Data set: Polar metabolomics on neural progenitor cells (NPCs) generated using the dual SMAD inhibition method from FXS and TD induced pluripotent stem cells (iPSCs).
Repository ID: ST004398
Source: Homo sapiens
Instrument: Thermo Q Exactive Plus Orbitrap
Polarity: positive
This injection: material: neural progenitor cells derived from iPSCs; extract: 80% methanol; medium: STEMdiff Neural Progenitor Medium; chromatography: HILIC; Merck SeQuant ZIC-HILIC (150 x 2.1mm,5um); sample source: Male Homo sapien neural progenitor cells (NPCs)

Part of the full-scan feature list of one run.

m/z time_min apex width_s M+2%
130.061 3.53 4.6e4 11 -
157.170 3.55 4.8e5 36 -
153.066 3.55 1.9e5 20 -
284.170 3.55 5.2e4 21 -
97.992 3.55 5.1e4 33 -
186.112 3.55 4.9e4 21 -
664.456 3.55 4.1e4 7 -
131.082 3.57 8.1e4 131 -
205.086 3.57 5.2e4 26 -
199.108 3.57 4.9e4 14 -
134.081 3.60 1.7e5 17 -
339.264 3.60 9.8e4 41 -
244.154 3.60 7.4e4 30 -
147.076 3.60 6.7e4 46 -
560.471 3.60 6.6e4 73 -
221.095 3.60 6.2e4 21 -
251.089 3.60 6.0e4 39 -
167.118 3.60 5.8e4 54 -
116.062 3.60 5.7e4 49 -
161.092 3.60 4.6e4 14 -
121.040 3.62 1.7e5 17 -
139.050 3.62 1.6e5 24 -
76.040 3.62 1.1e5 177 -
148.023 3.62 7.8e4 19 -
125.090 3.62 6.1e4 51 -
494.566 3.62 6.0e4 19 -
216.158 3.62 5.9e4 10 -
211.133 3.62 5.8e4 37 -
123.075 3.62 5.6e4 37 -
233.079 3.62 5.4e4 11 -
277.105 3.62 5.2e4 13 -
158.173 3.62 5.2e4 20 -
147.055 3.62 5.2e4 17 -
200.093 3.62 4.0e4 11 -
152.082 3.64 3.1e5 189 -
144.077 3.64 6.5e4 63 -
137.107 3.64 4.7e4 29 -
150.027 3.64 4.4e4 17 -
419.315 3.64 4.0e4 21 -
106.087 3.67 1.0e5 24 -
112.095 3.67 8.3e4 41 -
204.087 3.67 5.6e4 33 -
286.238 3.67 4.9e4 24 -
196.078 3.69 2.8e5 13 -
124.076 3.69 1.5e5 23 -
377.229 3.69 5.9e4 56 -
185.117 3.69 4.0e4 11 -
134.060 3.72 3.1e5 16 -
274.055 3.72 1.9e5 16 -
100.022 3.72 1.0e5 23 -
544.457 3.72 9.1e4 134 -
195.081 3.72 7.3e4 10 -
171.078 3.72 6.4e4 9 -
137.046 3.72 6.3e4 13 -
107.071 3.72 5.2e4 10 -
404.236 3.72 4.7e4 9 -
308.270 3.72 4.4e4 13 -
179.070 3.72 3.9e4 10 -
273.058 3.74 6.7e4 10 -
226.118 3.76 8.9e4 23 -
270.103 3.76 5.5e4 37 -
650.395 3.76 5.0e4 11 -
194.154 3.76 4.1e4 11 -
122.060 3.79 5.9e4 30 -
128.954 3.81 5.4e5 74 -
164.093 3.81 2.2e5 108 -
134.071 3.81 2.0e5 169 -
179.093 3.81 1.9e5 181 -
135.067 3.81 1.7e5 161 -
123.092 3.81 1.7e5 70 -
205.108 3.81 1.1e5 78 -
177.077 3.81 1.1e5 39 -
238.180 3.81 9.8e4 147 -
127.050 3.81 8.9e4 78 -
209.103 3.81 7.7e4 40 -
232.170 3.81 7.4e4 19 -
111.067 3.81 7.1e4 155 -
180.113 3.81 6.1e4 47 -
206.103 3.81 6.0e4 43 -
286.237 3.81 5.9e4 19 -
233.078 3.81 5.6e4 19 -
277.180 3.81 5.6e4 16 -
198.112 3.81 5.5e4 36 -
141.051 3.81 5.3e4 46 -
262.144 3.81 5.1e4 14 -
299.350 3.81 5.0e4 13 -
182.118 3.81 4.9e4 10 -
195.138 3.81 4.5e4 13 -
122.097 3.81 4.4e4 6 -
672.408 3.81 4.2e4 7 -
136.087 3.84 5.0e5 210 -
149.082 3.84 3.0e5 185 -
193.122 3.84 1.9e5 187 -
261.121 3.84 1.1e5 66 -
368.425 3.84 8.5e4 170 -
233.152 3.84 7.3e4 17 -
326.378 3.84 5.9e4 34 -
160.087 3.84 5.7e4 26 -
177.106 3.84 4.7e4 10 -
130.123 3.84 4.6e4 13 -
283.175 3.84 4.5e4 11 -
184.108 3.84 4.2e4 19 -
171.157 3.84 4.2e4 16 -
141.091 3.84 3.9e4 17 -
322.910 3.84 3.9e4 6 -
164.115 3.86 6.3e4 54 -
141.102 3.88 1.2e5 101 -
162.103 3.88 1.1e5 111 -
229.155 3.88 8.2e4 68 -
148.090 3.88 7.5e4 19 -
216.158 3.88 5.2e4 10 -
392.287 3.88 4.6e4 21 -
176.082 3.88 4.6e4 14 -
204.138 3.88 4.2e4 17 -
300.202 3.91 5.9e4 31 -
204.124 3.91 5.8e4 26 -
176.143 3.91 5.6e4 10 -
219.080 3.91 5.1e4 11 -
226.180 3.91 4.2e4 27 -
156.138 3.93 1.0e5 175 -
85.029 3.93 9.8e4 27 -
174.149 3.93 4.5e4 14 -
136.076 3.95 7.3e4 78 -
254.102 3.95 6.6e4 16 -
115.050 3.95 6.3e4 56 -
235.080 3.95 5.5e4 9 -
150.112 3.98 1.5e5 24 -
232.167 3.98 1.2e5 26 -
259.190 3.98 9.4e4 165 -
199.170 3.98 5.2e4 6 -
664.456 3.98 5.1e4 10 -
225.196 3.98 4.8e4 14 -
111.081 3.98 4.5e4 10 -
127.062 3.98 4.3e4 13 -
199.108 3.98 4.0e4 9 -
218.211 4.00 1.6e5 34 -
232.145 4.00 9.7e4 9 -
142.098 4.00 6.4e4 73 -
93.041 4.00 5.8e4 63 -
161.092 4.00 5.1e4 10 -
154.061 4.00 4.8e4 21 -
145.097 4.03 2.6e5 186 -
144.102 4.03 2.2e5 20 -
168.069 4.03 1.9e5 9 -
71.074 4.03 1.0e5 16 -
168.113 4.03 9.3e4 97 -
133.076 4.03 6.1e4 61 -
189.123 4.03 5.8e4 13 -
188.107 4.03 5.0e4 13 -
352.248 4.03 4.5e4 23 -
156.102 4.05 1.2e5 50 -
128.107 4.07 1.4e5 162 -
313.176 4.07 9.2e4 108 -
306.072 4.10 1.1e5 24 -
479.191 4.10 7.4e4 9 -
269.099 4.12 3.4e5 121 -
372.077 4.12 1.4e5 13 -
208.133 4.12 6.4e4 53 -
112.112 4.12 6.0e4 20 -
133.097 4.12 5.8e4 14 -
165.091 4.12 5.4e4 31 -
85.040 4.14 1.5e5 171 -
180.113 4.14 6.2e4 7 -
455.185 4.17 2.3e5 21 -
509.170 4.17 9.0e4 14 -
312.167 4.17 8.9e4 155 -
680.480 4.17 7.1e4 11 -
267.159 4.17 5.9e4 47 -
124.051 4.17 5.6e4 13 -
266.079 4.19 5.5e5 24 -
487.188 4.19 2.1e5 16 -
108.056 4.19 2.0e5 187 -
280.169 4.19 1.8e5 23 -
709.390 4.19 1.5e5 13 -
295.168 4.19 9.3e4 13 -
142.033 4.19 7.3e4 18 -
155.107 4.19 7.1e4 97 -
197.128 4.19 7.0e4 23 -
123.011 4.19 5.7e4 11 -
433.203 4.21 5.6e5 17 10
154.097 4.21 2.7e5 178 -
676.293 4.21 2.1e5 20 -
902.467 4.21 2.0e5 11 -
708.297 4.21 1.5e5 14 -
309.184 4.21 1.5e5 17 -
180.138 4.21 1.0e5 103 -
321.220 4.21 1.0e5 16 -
76.257 4.21 9.1e4 11 -
157.097 4.21 8.9e4 179 -
923.396 4.21 8.1e4 8 -
100.824 4.21 8.0e4 8 -
173.165 4.21 7.3e4 103 -
337.179 4.21 5.4e4 8 -
101.071 4.24 3.7e5 223 -
481.180 4.24 3.4e5 17 -
194.118 4.24 3.1e5 189 -
295.205 4.24 3.0e5 17 -
128.071 4.24 2.8e5 104 -
103.087 4.24 1.8e5 9 -
83.086 4.24 1.6e5 13 -
220.515 4.24 1.3e5 17 -
282.053 4.24 1.2e5 30 -
180.102 4.24 1.0e5 124 -
702.289 4.24 9.7e4 10 -
400.244 4.24 9.3e4 124 -
150.077 4.24 7.7e4 61 -
239.128 4.24 7.7e4 76 -
164.038 4.24 7.2e4 23 -
277.128 4.24 6.3e4 16 -
164.115 4.24 5.7e4 16 -
683.306 4.26 3.5e5 11 -
223.153 4.26 1.9e5 7 -
201.196 4.26 1.8e5 43 -
128.082 4.26 1.5e5 175 -
83.085 4.26 1.5e5 18 -
141.077 4.26 1.3e5 54 -
380.221 4.26 9.9e4 16 -
173.082 4.26 8.9e4 158 -
228.123 4.26 8.0e4 14 -
294.185 4.26 7.7e4 10 -
399.236 4.26 7.4e4 90 -
172.043 4.26 7.3e4 33 -
222.084 4.29 2.6e5 4 -
288.253 4.29 2.1e5 27 -
388.342 4.29 1.5e5 187 -
279.101 4.29 1.2e5 23 -
223.733 4.29 9.9e4 13 -
710.393 4.29 9.2e4 8 -
141.041 4.29 7.3e4 10 -
175.090 4.29 6.8e4 54 -
84.056 4.31 2.2e5 178 -
222.144 4.31 1.1e5 14 -
222.223 4.31 1.0e5 14 -
343.189 4.31 9.6e4 18 -
72.045 4.31 9.3e4 141 -
200.237 4.31 8.8e4 44 -
531.408 4.31 8.3e4 113 -
253.158 4.31 6.5e4 14 -
200.201 4.31 6.4e4 93 -
169.097 4.31 6.0e4 11 -
684.806 4.31 6.0e4 11 -
678.293 4.31 5.8e4 14 -
392.221 4.33 1.7e5 26 -
145.134 4.33 1.1e5 167 -
159.149 4.33 9.6e4 26 -
184.108 4.33 8.7e4 63 -
284.170 4.33 8.2e4 6 -
136.112 4.33 8.2e4 105 -
383.217 4.33 7.6e4 70 -
283.168 4.33 7.4e4 7 -
268.096 4.33 6.6e4 14 -
93.041 4.33 6.3e4 11 -
463.208 4.36 5.4e5 14 -
441.227 4.36 1.9e5 10 -
142.061 4.36 1.0e5 155 -
155.093 4.36 9.0e4 137 -
286.237 4.36 5.9e4 14 -
746.604 4.36 5.1e4 8 -
251.069 4.38 3.9e5 21 -
285.124 4.38 3.0e5 24 -
353.207 4.38 9.7e4 18 -
160.116 4.38 8.7e4 10 -
167.082 4.38 7.9e4 94 -
212.164 4.38 7.9e4 137 -
220.142 4.38 7.9e4 17 -
115.050 4.38 6.4e4 48 -
113.060 4.38 5.7e4 23 -
137.082 4.40 3.7e5 236 -
357.170 4.40 2.3e5 8 -
176.038 4.40 1.9e5 18 -
244.103 4.40 1.4e5 10 -
142.086 4.40 1.2e5 172 -
137.059 4.40 8.8e4 13 -
161.111 4.40 7.9e4 164 -
120.056 4.40 7.7e4 65 -
273.051 4.40 7.6e4 13 -
82.066 4.40 6.7e4 65 -
221.115 4.43 3.9e5 20 -
245.118 4.43 2.4e5 18 -
143.154 4.43 2.2e5 28 -
174.112 4.43 1.5e5 28 -
101.035 4.43 1.3e5 175 -
218.539 4.43 1.1e5 21 -
83.086 4.43 1.1e5 18 -
221.714 4.43 1.1e5 11 -
116.107 4.43 1.0e5 122 -
155.081 4.43 1.0e5 64 -
160.043 4.43 8.2e4 50 -
284.331 4.43 8.1e4 158 -
206.067 4.43 7.4e4 171 -
182.056 4.43 7.1e4 13 -
133.076 4.43 6.0e4 50 -
176.082 4.43 4.8e4 54 -
461.210 4.45 1.5e5 11 -
98.024 4.45 1.5e5 21 -
323.095 4.45 1.3e5 21 -
129.066 4.45 1.2e5 73 -
189.113 4.45 9.7e4 164 -
222.148 4.45 9.3e4 13 -
112.095 4.45 9.3e4 27 -
168.113 4.45 8.5e4 67 -
192.102 4.45 7.9e4 11 -
146.154 4.45 7.7e4 10 -
223.173 4.45 4.5e4 9 -
220.132 4.47 3.7e5 30 -
228.232 4.47 2.0e5 192 -
220.100 4.47 1.7e5 17 -
220.153 4.47 1.1e5 16 -
176.093 4.47 1.1e5 172 -
220.013 4.47 1.0e5 18 -
187.098 4.47 9.2e4 138 -
190.050 4.47 6.1e4 63 -
368.153 4.47 6.0e4 10 -
176.143 4.47 5.9e4 21 -
163.098 4.50 3.5e5 165 -
175.098 4.50 2.8e5 177 -
223.154 4.50 1.8e5 7 -
261.130 4.50 1.4e5 17 -
191.093 4.50 1.3e5 138 -
160.097 4.50 1.2e5 43 -
267.077 4.50 1.2e5 20 -
243.186 4.50 1.1e5 16 -
113.091 4.50 8.2e4 48 -
150.077 4.50 7.1e4 10 -
305.157 4.50 6.5e4 20 -
125.090 4.50 6.2e4 10 -
209.103 4.50 5.4e4 13 -
213.123 4.50 4.9e4 10 -
264.082 4.52 2.6e5 18 -
346.073 4.52 2.1e5 18 -
369.149 4.52 1.8e5 21 -
164.082 4.52 1.6e5 182 -
193.108 4.52 1.4e5 172 -
149.096 4.52 8.0e4 172 -
232.076 4.52 7.7e4 11 -
101.116 4.52 7.6e4 142 -
199.170 4.52 6.4e4 38 -
221.716 4.52 5.4e4 6 -
291.172 4.52 4.4e4 7 -
178.053 4.55 2.0e5 21 -
335.174 4.55 1.4e5 13 -
116.034 4.55 6.7e4 20 -
227.085 4.57 1.0e5 17 -
146.118 4.57 8.5e4 36 -
276.126 4.57 7.8e4 26 -
269.211 4.57 6.1e4 60 -
236.149 4.57 4.7e4 11 -
166.072 4.59 3.5e5 17 -
157.079 4.59 1.0e5 17 -
112.076 4.59 8.2e4 172 -
139.061 4.59 6.5e4 111 -
97.065 4.59 4.1e4 17 -
154.990 4.62 9.8e4 88 -
176.029 4.62 7.9e4 11 -
115.063 4.62 6.8e4 11 -
237.090 4.64 1.8e5 21 -
226.180 4.64 6.7e4 46 -
251.089 4.64 6.6e4 10 -
258.170 4.66 1.2e5 11 -
399.236 4.66 4.7e4 13 -
185.128 4.69 8.7e4 16 -
138.055 4.69 8.5e4 41 -
515.413 4.69 7.5e4 54 -
168.123 4.69 4.8e4 11 -
226.122 4.69 4.6e4 9 -
166.077 4.71 1.2e5 14 -
215.139 4.71 1.2e5 26 -
182.081 4.71 1.0e5 17 -
153.066 4.71 6.7e4 46 -
134.081 4.71 5.3e4 36 -
204.087 4.71 5.1e4 16 -
137.090 4.71 4.0e4 10 -
306.264 4.74 1.7e5 23 -
192.102 4.74 6.7e4 38 -
122.097 4.74 4.2e4 14 -
264.195 4.74 4.0e4 11 -
241.154 4.76 2.7e5 30 -
172.133 4.76 1.9e5 189 -
298.114 4.76 7.4e4 17 -
387.271 4.76 5.8e4 10 -
169.122 4.76 5.1e4 10 -
111.075 4.76 4.2e4 10 -
86.061 4.78 4.7e5 158 -
91.055 4.78 2.7e5 21 -
372.319 4.78 2.4e5 195 -
156.065 4.78 1.2e5 21 -
200.092 4.78 1.1e5 23 -
276.137 4.78 1.0e5 17 -
209.069 4.78 9.5e4 37 -
105.070 4.78 7.6e4 27 -
338.341 4.78 7.2e4 48 -
168.065 4.78 6.6e4 11 -
187.108 4.78 6.3e4 50 -
150.027 4.78 6.2e4 14 -
228.123 4.78 5.2e4 10 -
629.377 4.78 4.5e4 7 -
107.049 4.81 4.7e5 21 -
149.060 4.81 4.6e5 17 -
131.049 4.81 4.5e5 13 -
193.095 4.81 2.0e5 24 -
